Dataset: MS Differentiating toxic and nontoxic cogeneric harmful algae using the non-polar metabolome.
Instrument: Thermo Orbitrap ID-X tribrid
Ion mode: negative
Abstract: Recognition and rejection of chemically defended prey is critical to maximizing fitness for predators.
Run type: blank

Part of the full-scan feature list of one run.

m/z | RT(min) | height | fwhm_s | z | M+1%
527.448 | 6.76 | 1.0e5 | 3 | - | -
733.029 | 6.76 | 6.5e4 | 90 | - | -
1599.358 | 6.76 | 6.3e4 | 2 | - | -
591.026 | 6.76 | 5.1e4 | 34 | - | -
797.042 | 6.76 | 4.7e4 | 28 | - | -
629.043 | 6.76 | 4.4e4 | 11 | - | -
615.027 | 6.76 | 4.2e4 | 16 | - | -
535.022 | 6.76 | 4.1e4 | 12 | - | -
242.987 | 6.77 | 7.8e4 | 116 | - | -
669.017 | 6.77 | 7.2e4 | 52 | - | -
295.001 | 6.77 | 5.7e4 | 12 | - | -
561.016 | 6.77 | 4.4e4 | 17 | - | -
792.860 | 6.77 | 4.3e4 | 4 | - | -
599.033 | 6.77 | 4.1e4 | 5 | - | -
214.994 | 6.78 | 5.2e4 | 40 | - | -
334.994 | 6.78 | 4.8e4 | 28 | - | -
433.012 | 6.79 | 1.0e5 | 18 | - | -
1569.383 | 6.79 | 9.3e4 | 3 | 1 | 128
875.761 | 6.79 | 9.1e4 | 3 | 1 | 55
1561.376 | 6.79 | 7.2e4 | 4 | 1 | 111
262.995 | 6.79 | 7.1e4 | 25 | - | -
1656.379 | 6.79 | 6.2e4 | 2 | - | -
697.011 | 6.79 | 4.8e4 | 34 | - | -
714.844 | 6.79 | 4.4e4 | 6 | - | -
289.009 | 6.79 | 4.2e4 | 23 | - | -
333.018 | 6.80 | 5.7e4 | 50 | - | -
601.012 | 6.81 | 4.5e4 | 3 | - | -
240.991 | 6.81 | 4.4e4 | 7 | - | -
743.070 | 6.81 | 4.2e4 | 8 | - | -
459.028 | 6.81 | 4.0e4 | 8 | - | -
547.059 | 6.81 | 6.1e4 | 16 | - | -
356.998 | 6.81 | 5.9e4 | 3 | - | -
663.026 | 6.81 | 5.5e4 | 154 | - | -
629.060 | 6.81 | 5.5e4 | 31 | - | -
495.009 | 6.81 | 5.3e4 | 34 | - | -
659.071 | 6.81 | 5.2e4 | 26 | - | -
363.007 | 6.81 | 4.2e4 | 6 | - | -
531.011 | 6.81 | 4.2e4 | 15 | - | -
575.015 | 6.81 | 4.1e4 | 6 | - | -
273.017 | 6.82 | 1.0e5 | 50 | - | -
451.002 | 6.82 | 9.0e4 | 25 | - | -
533.043 | 6.82 | 8.7e4 | 36 | - | -
319.002 | 6.82 | 7.4e4 | 6 | - | -
501.000 | 6.82 | 6.4e4 | 53 | - | -
186.999 | 6.82 | 6.0e4 | 7 | - | -
659.051 | 6.82 | 5.9e4 | 29 | - | -
429.037 | 6.82 | 5.7e4 | 14 | - | -
807.046 | 6.82 | 5.5e4 | 9 | - | -
331.002 | 6.82 | 5.3e4 | 11 | - | -
281.006 | 6.82 | 5.3e4 | 81 | - | -
1590.376 | 6.82 | 5.2e4 | 3 | - | -
394.976 | 6.82 | 5.0e4 | 9 | - | -
575.052 | 6.82 | 4.7e4 | 13 | - | -
216.990 | 6.82 | 4.7e4 | 11 | - | -
562.995 | 6.82 | 4.4e4 | 5 | - | -
687.046 | 6.82 | 4.4e4 | 6 | - | -
1765.951 | 6.82 | 4.0e4 | 8 | - | -
345.104 | 6.83 | 1.0e5 | 8 | - | -
451.039 | 6.83 | 9.1e4 | 35 | - | -
297.047 | 6.83 | 8.8e4 | 4 | - | -
446.906 | 6.83 | 8.6e4 | 7 | - | -
579.027 | 6.83 | 8.0e4 | 14 | - | -
593.082 | 6.83 | 7.5e4 | 10 | - | -
499.020 | 6.83 | 7.2e4 | 55 | - | -
647.014 | 6.83 | 6.8e4 | 13 | - | -
613.029 | 6.83 | 6.7e4 | 18 | - | -
679.020 | 6.83 | 6.0e4 | 70 | - | -
232.985 | 6.83 | 6.0e4 | 73 | - | -
247.000 | 6.83 | 6.0e4 | 21 | - | -
479.014 | 6.83 | 5.5e4 | 64 | - | -
463.023 | 6.83 | 5.4e4 | 13 | - | -
775.040 | 6.83 | 5.3e4 | 3 | - | -
807.027 | 6.83 | 5.0e4 | 6 | - | -
659.014 | 6.83 | 4.8e4 | 24 | - | -
213.015 | 6.83 | 4.5e4 | 7 | - | -
362.969 | 6.83 | 4.5e4 | 4 | - | -
341.145 | 6.83 | 4.3e4 | 20 | - | -
495.479 | 6.83 | 4.1e4 | 11 | - | -
257.052 | 6.83 | 4.0e4 | 5 | - | -
397.889 | 6.84 | 1.0e5 | 5 | - | -
465.018 | 6.84 | 1.0e5 | 43 | - | -
376.985 | 6.84 | 9.2e4 | 11 | - | -
401.005 | 6.84 | 8.4e4 | 18 | - | -
403.001 | 6.84 | 8.2e4 | 48 | - | -
383.014 | 6.84 | 8.1e4 | 26 | - | -
485.005 | 6.84 | 8.0e4 | 50 | - | -
431.033 | 6.84 | 7.9e4 | 9 | - | -
344.979 | 6.84 | 7.3e4 | 6 | - | -
529.031 | 6.84 | 7.3e4 | 35 | - | -
597.017 | 6.84 | 7.2e4 | 120 | - | -
415.021 | 6.84 | 7.2e4 | 61 | - | -
514.894 | 6.84 | 7.0e4 | 7 | - | -
315.075 | 6.84 | 6.3e4 | 4 | - | -
623.033 | 6.84 | 6.2e4 | 14 | - | -
743.033 | 6.84 | 5.4e4 | 65 | - | -
339.007 | 6.84 | 5.3e4 | 16 | - | -
657.055 | 6.84 | 5.2e4 | 52 | - | -
625.049 | 6.84 | 5.1e4 | 23 | - | -
242.944 | 6.84 | 5.1e4 | 28 | - | -
245.002 | 6.84 | 4.9e4 | 82 | - | -
